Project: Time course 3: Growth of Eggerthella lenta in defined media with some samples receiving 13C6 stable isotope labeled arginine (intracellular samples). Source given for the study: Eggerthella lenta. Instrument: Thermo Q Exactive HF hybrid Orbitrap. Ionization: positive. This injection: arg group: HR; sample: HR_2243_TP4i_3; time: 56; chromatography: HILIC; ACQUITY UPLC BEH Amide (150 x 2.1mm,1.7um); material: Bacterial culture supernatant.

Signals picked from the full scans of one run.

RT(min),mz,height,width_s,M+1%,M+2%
2.34,378.9061,6.3e4,4,-,-
2.34,330.8950,6.1e4,6,-,-
2.34,99.9692,6.0e4,5,-,-
2.34,351.9159,5.1e4,4,-,-
2.35,214.1123,2.3e5,10,-,-
2.35,196.1182,7.3e4,28,-,-
2.35,218.0913,4.5e4,29,-,-
2.36,144.9755,1.0e5,12,-,-
2.36,196.1886,6.5e4,3,-,-
2.36,80.0496,4.2e4,5,-,-
2.37,182.1905,2.0e5,17,14,-
2.37,190.0896,1.2e5,15,-,-
2.38,198.1960,8.6e4,6,-,-
2.38,214.1260,7.5e4,5,-,-
2.39,182.9979,7.0e4,6,-,-
2.39,84.0445,4.3e4,27,-,-
2.40,402.3582,2.7e5,4,27,-
2.40,214.1491,2.6e5,10,-,-
2.40,198.1769,2.6e5,13,-,-
2.40,316.2122,2.0e5,5,17,-
2.40,182.9777,1.7e5,22,-,-
2.41,407.8236,6.1e4,36,-,-
2.43,214.0325,3.2e5,11,-,-
2.43,196.1208,7.0e4,10,-,-
2.43,100.0393,4.5e4,10,-,-
2.44,138.0916,2.7e5,10,-,-
2.44,155.1545,1.2e5,6,-,-
2.44,214.9772,8.7e4,6,-,-
2.45,141.9529,2.3e5,18,-,-
2.45,197.1676,8.5e4,16,-,-
2.45,99.0135,8.3e4,3,-,-
2.45,74.0940,6.5e4,18,-,-
2.45,140.9668,6.0e4,9,-,-
2.45,394.3528,5.9e4,15,-,-
2.45,97.9652,5.4e4,17,-,-
2.45,213.9753,4.3e4,4,-,-
2.46,270.3162,1.5e5,5,-,-
2.46,214.1226,7.5e4,10,-,-
2.46,228.2323,5.7e4,80,-,-
2.46,214.1292,5.4e4,7,-,-
2.46,214.0466,5.3e4,4,-,-
2.46,343.2120,4.3e4,19,-,-
2.46,237.2325,4.3e4,4,-,-
2.47,206.0668,4.7e4,18,-,-
2.48,196.1867,7.2e4,13,-,-
2.48,181.1701,4.8e4,58,-,-
2.48,212.2014,4.5e4,6,-,-
2.49,195.1574,3.8e5,347,-,-
2.49,214.1458,3.2e5,8,-,-
2.49,214.0294,2.5e5,7,-,-
2.49,214.0671,2.1e5,8,-,-
2.49,184.2062,1.3e5,5,-,-
2.49,115.9642,1.3e5,27,-,-
2.49,196.2196,7.9e4,29,-,-
2.49,141.9892,7.8e4,6,-,-
2.49,434.8218,5.6e4,29,-,-
2.50,316.3213,2.2e5,4,22,-
2.50,285.2902,2.0e5,4,20,-
2.50,208.1809,2.0e5,140,-,-
2.50,196.1783,2.0e5,31,-,-
2.50,214.0359,1.6e5,5,-,-
2.50,99.0137,7.1e4,4,-,-
2.50,125.0905,5.6e4,10,-,-
2.50,238.2275,5.2e4,14,-,-
2.51,196.1558,1.1e5,11,-,-
2.51,299.1005,7.3e4,9,-,-
2.52,271.2747,1.8e5,11,-,-
2.52,89.5068,1.5e5,15,-,-
2.52,144.9758,9.9e4,26,-,-
2.52,233.1219,5.7e4,9,-,-
2.52,144.0809,4.6e4,13,-,-
2.53,214.0331,2.9e5,10,-,-
2.53,214.0604,6.4e4,4,-,-
2.53,196.1493,5.3e4,9,-,-
2.54,298.0973,5.0e4,8,-,-
2.55,214.9775,1.1e5,13,-,-
2.55,99.0138,6.6e4,4,-,-
2.55,179.0642,4.7e4,69,-,-
2.56,246.2428,9.5e4,12,-,-
2.56,258.8860,5.2e4,52,-,-
2.56,214.2047,5.2e4,4,-,-
2.57,77.0390,6.5e5,26,-,-
2.57,142.0040,1.7e5,20,-,-
2.57,213.2086,1.1e5,5,-,-
2.58,182.9760,2.1e5,54,-,-
2.58,164.0741,1.9e5,5,-,-
2.58,214.0638,1.2e5,14,-,-
2.58,197.1686,8.1e4,7,-,-
2.58,196.1209,7.1e4,10,-,-
2.58,141.9270,6.5e4,16,-,-
2.58,97.9652,5.2e4,8,-,-
2.58,143.1181,4.3e4,11,-,-
2.59,272.2951,6.4e5,5,17,-
2.59,213.2131,1.3e5,19,-,-
2.59,228.2684,8.9e4,9,-,-
2.59,99.9692,6.1e4,5,-,-
2.59,449.8144,4.5e4,32,-,-
2.59,286.1859,4.4e4,6,-,-
2.60,385.3794,4.2e5,5,27,-
2.60,214.0706,3.4e5,6,-,-
2.60,126.0915,1.8e5,10,-,-
2.60,214.1165,9.6e4,10,-,-
2.60,141.9685,7.0e4,12,-,-
2.60,167.1182,5.3e4,7,-,-
2.61,196.1615,2.7e5,47,-,-
2.61,198.1769,2.7e5,8,-,-
2.61,141.9535,2.1e5,12,-,-
2.61,215.1047,1.0e5,11,-,-
2.61,182.1540,8.1e4,13,-,-
2.62,99.0138,7.1e4,9,-,-
2.62,366.7982,5.4e4,37,-,-
2.62,140.9668,5.3e4,7,-,-
2.63,196.1561,1.0e5,7,-,-
2.63,248.8634,4.9e4,8,-,-
2.63,212.1186,4.7e4,3,-,-
2.65,247.1080,6.2e4,5,-,-
2.66,214.0523,9.0e4,11,-,-
2.66,348.3112,9.0e4,6,-,-
2.66,244.8669,5.3e4,48,-,-
2.67,215.1048,9.4e4,8,-,-
2.67,214.1231,9.0e4,11,-,-
2.67,116.9747,7.7e4,6,-,-
2.67,99.9692,6.6e4,14,-,-
2.68,301.2852,5.1e5,13,18,-
2.68,112.1122,9.4e4,65,-,-
2.68,327.3372,5.9e4,5,-,-
2.68,214.3125,4.2e4,5,-,-
2.69,214.1122,2.4e5,13,-,-
2.69,152.1071,7.1e4,10,-,-
2.69,182.9984,6.8e4,16,-,-
2.69,199.9962,5.0e4,5,-,-
2.70,333.9310,1.1e5,4,-,-
2.70,294.9048,5.5e4,6,-,-
2.71,178.9749,9.6e4,6,-,-
2.71,292.9042,9.4e4,5,-,-
2.71,194.9803,6.1e4,5,-,-
2.71,140.9667,5.5e4,4,-,-
2.71,355.8767,4.4e4,45,-,-
2.72,200.2372,2.5e5,9,21,-
2.72,438.8348,2.1e5,6,-,-
2.72,183.9848,1.3e5,11,-,-
2.72,158.0241,1.1e5,10,-,-
2.72,197.1677,1.0e5,19,-,-
2.72,335.9312,9.4e4,5,-,-
2.72,440.8349,6.7e4,5,-,-
2.72,436.8396,5.3e4,4,-,-
2.72,184.5399,4.9e4,10,-,-
2.72,121.0649,4.6e4,29,-,-
2.72,177.9800,4.4e4,39,-,-
2.73,196.1173,5.5e4,8,-,-
2.73,197.0015,5.5e4,36,-,-
2.74,357.3476,3.2e5,5,28,-
2.74,196.1879,5.9e4,15,-,-
2.74,140.9666,4.6e4,3,-,-
2.74,494.8121,4.3e4,19,-,-
2.75,214.0294,2.3e5,14,-,-
2.75,157.1701,9.8e4,6,-,-
2.75,244.1910,6.0e4,6,-,-
2.77,213.9751,4.3e4,13,-,-
2.77,215.1049,9.5e4,7,-,-
2.78,164.0740,8.1e4,4,-,-
2.79,141.9536,2.6e5,10,-,-
2.79,302.2694,6.6e4,15,-,-
2.79,272.1859,4.9e4,9,-,-
2.80,214.0639,1.2e5,6,-,-
2.80,141.9996,4.8e4,20,-,-
2.82,299.3059,3.2e5,6,18,-
2.82,196.1560,9.8e4,11,-,-
2.82,144.9756,8.5e4,14,-,-
2.82,230.2477,8.5e4,13,-,-
2.83,146.1177,3.7e5,5,12,-
2.83,141.9523,1.9e5,22,-,-
2.83,214.1156,1.8e5,5,-,-
2.83,158.0242,1.1e5,5,-,-
2.83,214.1248,7.9e4,9,-,-
2.83,214.0568,7.2e4,7,-,-
2.83,182.9692,6.6e4,14,-,-
2.83,106.0500,6.2e4,7,-,-
2.83,331.9167,4.2e4,3,-,-
2.84,215.1052,9.5e4,5,-,-
2.84,214.0601,9.5e4,15,-,-
2.84,233.1220,6.9e4,30,-,-
2.85,198.1958,9.7e4,29,-,-
2.85,197.1677,9.4e4,7,-,-
2.85,337.1212,5.1e4,7,-,-
2.85,77.9988,4.8e4,22,-,-
2.85,260.1511,4.5e4,16,-,-
2.87,226.2168,2.3e5,336,-,-
2.87,196.2198,7.9e4,76,-,-
2.87,99.0134,6.1e4,4,-,-
2.87,228.0082,5.2e4,21,-,-
2.88,77.0389,5.4e5,4,-,-
2.88,99.9691,5.7e4,2,-,-
2.88,434.8218,5.5e4,19,-,-
2.88,146.0966,5.2e4,5,-,-
2.88,221.9938,5.1e4,41,-,-
2.88,407.8235,4.9e4,16,-,-
2.89,214.0348,2.6e5,10,-,-
2.89,196.1803,2.2e5,39,-,-
2.89,218.2120,1.2e5,13,-,-
